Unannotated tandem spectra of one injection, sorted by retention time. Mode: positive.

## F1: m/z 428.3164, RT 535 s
122.893 29
146.054 39
158.964 27
174.034 35
217.084 30
226.948 156
246.747 28
289.928 30
294.876 32
309.961 34
311.283 30
324.784 30
347.857 31
355.191 32
357.144 27
360.140 28
360.366 28
362.922 43
367.239 35
398.862 27
423.013 30
425.279 30
426.243 37
428.314 999

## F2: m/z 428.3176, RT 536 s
135.056 22
150.134 27
158.965 43
161.908 33
163.001 28
216.920 28
226.244 24
226.952 196
268.054 36
273.943 25
279.823 24
290.912 23
295.327 23
298.330 23
301.210 28
350.337 27
361.152 24
362.920 27
373.823 25
381.779 31
383.137 33
399.848 31
419.684 24
425.287 27
425.354 24
426.223 22
426.287 44
428.315 999

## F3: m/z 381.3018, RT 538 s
104.916 35
158.962 31
168.140 32
184.130 31
191.107 36
221.255 46
295.187 36
301.172 37
314.207 35
338.909 39
344.969 31
379.054 43
379.307 43
381.297 999

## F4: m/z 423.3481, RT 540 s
135.057 45
135.114 85
167.145 44
183.133 62
216.920 58
217.193 55
220.935 119
226.951 57
231.206 45
235.107 56
239.075 51
263.045 39
288.920 87
295.156 46
295.190 47
299.920 46
307.200 60
357.140 47
359.283 44
372.232 49
375.294 62
385.166 100
414.669 45
420.092 63
421.239 39
423.345 999

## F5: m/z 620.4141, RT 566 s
133.986 92
226.957 78
227.954 76
242.924 84
275.831 71
279.891 76
309.188 78
391.195 78
414.873 69
447.916 102
480.375 78
481.274 74
494.569 82
532.373 71
555.140 92
584.880 76
609.409 72
617.420 69
617.931 98
618.442 76
620.409 999

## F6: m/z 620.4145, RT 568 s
173.102 54
200.955 56
226.956 53
229.139 43
235.135 43
242.924 50
264.134 52
265.134 56
280.890 44
294.863 47
347.076 51
362.933 46
392.176 59
416.873 41
453.306 44
482.868 45
483.861 49
488.867 51
554.362 54
573.846 49
580.720 49
583.899 43
584.875 57
609.935 43
610.441 47
617.936 101
618.453 69
620.408 999

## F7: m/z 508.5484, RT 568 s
174.797 66
181.082 58
189.168 71
210.120 76
218.912 61
223.978 76
226.897 69
226.948 64
256.258 87
266.292 72
268.299 76
284.293 100
303.141 86
306.905 46
309.171 74
321.248 66
374.933 77
433.203 59
441.287 58
442.174 77
456.739 61
470.159 82
478.484 66
490.806 95
508.547 999

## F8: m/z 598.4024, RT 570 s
97.103 53
115.113 42
147.997 41
158.968 58
226.952 113
251.104 46
270.981 43
283.309 56
288.944 52
298.911 45
309.188 48
311.298 43
327.145 51
336.762 82
362.925 48
385.232 45
447.347 58
534.100 42
554.914 43
568.713 45
581.117 60
587.912 77
592.725 49
595.369 45
595.914 134
596.361 63
596.425 140
598.395 999

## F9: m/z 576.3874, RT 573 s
105.887 34
206.956 41
226.948 31
227.968 36
288.920 40
301.162 31
306.895 31
308.894 30
328.164 31
352.893 35
372.206 32
397.239 33
439.159 33
440.769 34
441.061 34
441.374 36
442.864 37
495.281 31
523.658 33
540.863 34
553.677 40
565.893 33
566.410 41
572.840 44
573.391 86
573.903 87
574.404 113
576.384 999

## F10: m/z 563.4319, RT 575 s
147.115 68
158.962 137
204.918 86
210.111 107
220.938 74
222.976 74
226.953 144
275.207 83
276.158 66
306.890 73
356.904 120
362.277 68
362.927 414
363.915 66
364.048 71
376.194 76
386.358 101
424.902 74
430.914 225
460.801 85
483.073 93
514.880 71
519.054 91
532.852 68
544.409 88
561.392 123
561.516 91
563.425 999

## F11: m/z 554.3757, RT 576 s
178.111 35
216.927 41
226.951 49
263.277 35
271.217 43
279.192 32
279.239 35
283.086 33
336.850 37
368.267 41
376.727 45
416.873 37
418.895 45
420.897 42
424.890 59
456.803 46
469.474 35
474.302 33
486.192 39
488.880 48
489.982 41
518.327 34
543.889 48
550.097 47
551.358 71
551.468 41
552.395 41
554.372 999

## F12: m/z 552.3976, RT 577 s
124.083 666
133.089 999
226.143 587
232.892 761
282.925 698
298.159 618
350.893 587
362.914 650
407.999 666
419.216 571
482.527 571
485.052 761
498.941 793
508.545 491
509.975 571
511.608 634
519.845 761
540.900 999
543.356 761
544.409 682
550.631 555

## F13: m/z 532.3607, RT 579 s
117.088 38
158.965 59
169.208 35
171.092 38
226.952 37
233.132 32
254.154 41
262.923 51
285.818 35
290.157 38
336.760 38
359.278 36
375.304 43
395.726 56
432.203 36
437.847 35
456.941 40
462.859 33
465.204 35
492.577 35
496.320 35
521.364 97
521.868 32
529.335 33
529.894 34
530.457 34
530.526 253
532.359 999

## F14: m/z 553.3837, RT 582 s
173.154 40
185.134 51
194.096 48
214.155 53
215.146 53
301.719 46
330.216 40
343.306 42
420.885 48
424.899 53
466.977 43
488.188 38
488.878 38
508.547 45
509.514 38
517.341 58
518.332 39
519.320 44
527.990 50
529.110 46
543.868 52
549.935 56
550.632 73
550.808 42
551.482 48
551.635 38
551.884 48
553.382 999

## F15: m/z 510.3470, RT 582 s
109.103 90
111.072 83
140.891 78
210.118 68
214.152 88
238.913 83
255.046 87
261.139 97
318.228 63
329.240 80
371.159 71
372.165 70
373.224 83
374.896 70
411.795 78
439.259 80
473.108 63
492.560 64
496.545 83
499.857 112
500.366 68
506.531 76
507.296 92
507.311 66
507.895 90
508.360 71
508.544 999
510.344 582

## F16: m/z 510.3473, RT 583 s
146.094 42
161.117 35
217.079 37
221.111 35
222.142 38
226.950 118
256.284 37
270.311 102
294.941 49
306.891 54
307.895 36
354.961 35
358.765 41
395.723 41
420.832 35
439.145 55
441.907 38
463.818 42
495.424 35
499.222 40
499.348 64
499.855 36
507.304 59
508.308 55
508.377 41
508.545 621
508.579 300
510.344 999

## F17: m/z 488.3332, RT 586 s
176.007 72
216.919 55
232.128 88
251.159 68
298.912 68
302.193 68
325.794 68
351.046 57
353.100 69
380.285 74
384.152 54
391.259 71
401.168 62
424.169 63
443.200 62
446.318 71
447.441 54
449.304 72
462.011 71
477.345 80
485.377 62
486.346 48
486.391 65
486.501 94
488.331 999

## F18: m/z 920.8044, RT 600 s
226.952 61
242.937 42
265.938 47
301.141 153
302.151 41
362.917 57
404.921 41
413.267 999
414.270 328
415.275 61
530.523 111
531.479 182
531.539 56
532.475 45
729.776 41
789.966 63
855.677 45

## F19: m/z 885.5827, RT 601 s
413.267 342
414.270 112
494.567 82
495.300 999
496.302 315
497.308 59
885.580 64

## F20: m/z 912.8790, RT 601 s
176.033 47
194.118 42
216.918 41
226.948 50
263.126 54
371.164 43
398.892 52
413.271 99
414.270 46
451.368 43
452.386 50
519.705 42
520.581 69
522.597 999
522.656 69
523.602 505
524.604 155
525.606 58
528.177 43
553.397 51
560.874 43
712.830 42
909.668 67
910.650 93

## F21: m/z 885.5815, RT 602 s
158.972 41
226.954 66
273.967 41
312.876 40
336.923 42
362.925 48
409.017 40
410.459 41
413.264 417
414.270 173
494.566 290
495.299 999
495.567 89
496.301 375
496.571 71
496.970 50
497.312 80
498.306 57
721.788 43
885.568 65

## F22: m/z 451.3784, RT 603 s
189.026 54
301.142 53
413.266 999
413.884 47
414.264 193
448.333 62
451.374 450

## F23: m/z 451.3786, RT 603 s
301.143 52
413.268 999
414.268 232
451.376 221

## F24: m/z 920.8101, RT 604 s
226.954 132
246.944 48
288.920 55
293.112 56
301.162 51
362.919 51
362.948 76
377.438 53
394.899 51
399.217 48
400.909 61
413.265 999
414.267 285
415.275 62
416.154 48
465.218 54
530.521 61
531.478 193
531.526 98
531.884 55
532.473 95
533.486 56
567.931 52
578.847 64
647.874 62
651.912 59
784.807 67
787.831 49

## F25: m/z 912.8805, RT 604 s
206.945 60
226.958 88
253.880 60
400.287 66
404.915 69
410.483 71
413.264 69
437.184 91
451.160 62
480.353 91
498.909 81
512.297 60
520.758 62
522.330 60
522.598 999
523.600 535
524.374 66
525.577 74
610.948 60
693.833 60
700.995 72
714.819 71
778.898 67
779.714 102
812.817 83
827.931 62
909.644 181
910.636 102

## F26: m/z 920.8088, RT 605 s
171.011 54
193.041 75
226.951 192
242.924 56
243.944 60
301.146 56
306.894 96
313.130 57
380.953 64
413.268 999
414.266 295
429.080 67
442.898 54
453.175 60
495.322 74
530.291 65
530.532 59
531.472 190
532.481 183
533.492 86
566.970 57
573.260 77
592.804 65
702.851 59
786.802 65
852.585 54
855.717 56
917.837 57

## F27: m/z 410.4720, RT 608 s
150.020 207
159.193 183
194.970 216
226.960 168
227.014 221
264.969 173
271.149 207
301.144 533
331.826 264
334.321 279
371.163 139
408.108 178
408.784 216
410.469 999

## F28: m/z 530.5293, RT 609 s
119.086 92
158.965 77
170.868 67
214.983 82
219.131 65
226.950 369
228.240 73
231.195 82
232.131 93
294.932 90
298.170 95
328.865 72
346.800 82
362.936 73
380.348 75
398.892 73
400.273 68
404.896 80
414.793 68
415.275 72
417.850 68
442.895 68
488.988 67
502.228 70
508.334 75
515.379 73
528.549 83
530.526 999

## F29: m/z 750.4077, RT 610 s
226.951 40
413.267 110
693.347 62
709.382 999
710.385 399
711.382 628
712.380 262
713.386 76

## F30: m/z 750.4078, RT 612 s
226.952 49
413.266 67
693.348 66
694.356 51
709.379 999
710.386 448
711.380 563
712.380 233
713.389 47

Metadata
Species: Cyanobacteria
MS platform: maXis
Preparation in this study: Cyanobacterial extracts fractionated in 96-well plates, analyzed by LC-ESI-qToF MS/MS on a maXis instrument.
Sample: method: LC-ESI-qToF MS/MS, maXis
Dataset: Cyanobacteria
